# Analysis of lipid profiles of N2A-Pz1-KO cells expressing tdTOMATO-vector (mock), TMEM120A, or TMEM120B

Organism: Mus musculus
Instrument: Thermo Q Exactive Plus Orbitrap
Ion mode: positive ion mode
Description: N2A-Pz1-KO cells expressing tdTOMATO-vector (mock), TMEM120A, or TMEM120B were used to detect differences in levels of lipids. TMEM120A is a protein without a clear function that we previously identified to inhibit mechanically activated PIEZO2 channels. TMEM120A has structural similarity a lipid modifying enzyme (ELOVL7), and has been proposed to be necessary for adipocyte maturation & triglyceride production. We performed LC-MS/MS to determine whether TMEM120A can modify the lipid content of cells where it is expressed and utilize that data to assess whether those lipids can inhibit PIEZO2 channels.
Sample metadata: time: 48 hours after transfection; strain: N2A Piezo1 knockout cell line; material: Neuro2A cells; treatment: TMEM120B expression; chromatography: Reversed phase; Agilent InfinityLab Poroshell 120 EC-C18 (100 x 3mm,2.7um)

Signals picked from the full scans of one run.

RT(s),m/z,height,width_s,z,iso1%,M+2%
661,465.3353,1.4e5,12,-,-,-
661,378.3572,1.1e5,21,-,-,-
662,433.3519,2.0e5,14,1,27,-
662,710.4967,1.6e5,15,-,-,-
662,305.2470,1.3e5,6,1,26,-
662,462.4147,2.6e5,13,-,-,-
663,455.3337,3.6e5,15,1,29,-
663,582.3760,2.8e5,12,-,-,-
663,303.2287,1.2e5,10,-,-,-
663,441.3452,1.0e5,11,-,-,-
664,343.2030,1.7e5,10,1,25,-
664,326.3777,1.4e5,10,1,21,-
665,349.2107,2.9e5,12,-,-,-
665,750.5270,5.0e5,28,1,45,12
666,325.2109,2.6e5,12,-,-,-
667,328.3205,3.6e5,12,1,22,-
667,708.4802,3.1e5,15,1,41,-
667,608.3916,2.2e5,14,1,34,-
668,405.2970,4.9e5,12,1,24,-
668,300.2893,1.7e5,10,-,-,-
669,400.3416,5.6e5,12,1,24,-
669,431.3839,2.7e5,12,-,-,-
669,383.3150,2.6e5,12,1,27,-
669,548.3705,1.1e5,11,-,-,-
670,718.5007,2.8e5,16,1,45,12
670,574.3838,2.7e5,11,1,39,-
670,560.3704,1.7e5,11,1,31,-
670,377.3366,1.3e5,10,-,-,-
670,568.1911,8.8e4,11,1,41,44
670,411.3075,7.6e5,12,1,23,-
670,473.4308,6.0e5,12,1,30,5
670,408.3079,3.5e5,11,-,-,-
670,407.3555,2.1e5,11,-,-,-
670,363.3655,1.9e5,11,-,-,-
671,378.3380,1.0e5,10,1,28,-
671,353.3044,3.1e5,12,1,25,-
671,355.2602,3.0e5,11,1,22,-
672,362.3622,8.0e5,11,-,-,-
672,360.3274,3.4e5,12,1,31,-
672,348.3465,2.0e5,12,1,22,-
672,388.3415,1.8e5,16,-,-,-
672,421.2893,9.3e4,10,-,-,-
672,383.2934,2.6e5,10,1,26,-
672,371.3990,8.4e4,15,-,-,-
672,359.3307,8.3e4,11,-,-,-
674,562.3497,1.6e5,12,1,38,-
674,405.3567,1.2e5,14,-,-,-
675,329.3522,2.6e5,12,1,21,-
675,622.5738,1.7e5,8,-,-,-
675,532.3372,8.4e4,13,-,-,-
676,860.6657,8.9e4,10,-,-,-
676,510.3549,4.1e5,11,1,31,6
676,427.3388,2.7e5,10,-,-,-
677,375.2264,1.1e5,16,1,29,-
678,369.2184,1.0e5,10,-,-,-
679,816.6394,1.1e5,11,1,49,-
680,437.3230,8.9e4,13,-,-,-
680,351.3225,1.6e5,13,1,26,-
681,455.3336,3.7e5,12,1,25,-
681,332.3154,1.4e5,12,1,25,33
681,972.4716,1.1e5,8,1,62,-
681,600.3992,2.9e5,15,1,33,-
681,432.3677,1.9e5,14,1,23,-
681,385.4145,9.2e4,14,-,-,-
682,388.3777,4.9e5,11,1,26,-
682,354.2478,2.3e5,18,1,15,-
682,383.3514,1.8e5,15,-,-,-
682,650.4382,1.4e5,13,-,-,-
682,483.3463,1.2e5,13,-,-,-
682,450.3782,3.9e5,12,1,28,-
682,746.4931,2.6e5,8,1,44,-
682,902.3933,1.7e5,12,-,-,-
682,409.3092,1.5e5,11,-,-,-
682,367.2449,1.3e5,22,-,-,-
682,776.5794,1.2e5,13,1,50,-
682,423.3437,1.1e5,12,1,32,-
683,433.3516,2.4e5,13,1,26,37
683,885.3665,1.5e5,12,1,60,-
683,735.4990,1.4e5,13,-,-,-
683,374.3622,1.2e5,12,1,28,-
683,315.2890,1.1e5,12,-,-,-
683,756.4774,9.1e4,8,1,53,-
683,618.4120,9.0e4,11,-,-,-
683,385.3464,2.3e5,8,1,27,80
683,376.3052,1.3e5,12,-,-,-
683,907.3486,9.6e4,10,1,67,-
683,682.4645,9.3e4,11,1,43,-
683,498.4147,8.8e4,12,-,-,-
684,324.2892,5.7e5,15,1,30,-
684,383.3624,5.7e5,10,1,26,-
684,320.2918,4.7e5,9,1,19,-
684,332.2918,3.3e5,11,1,20,-
684,372.2924,2.7e5,10,-,-,-
684,417.3357,1.6e5,25,-,-,-
684,405.3445,1.3e5,10,-,-,-
684,772.5088,1.3e5,10,1,45,-
684,355.3678,9.4e4,13,-,-,-
684,386.3429,7.6e5,8,1,25,-
684,710.5320,6.9e5,9,1,45,9
684,391.2982,5.2e5,8,1,24,-
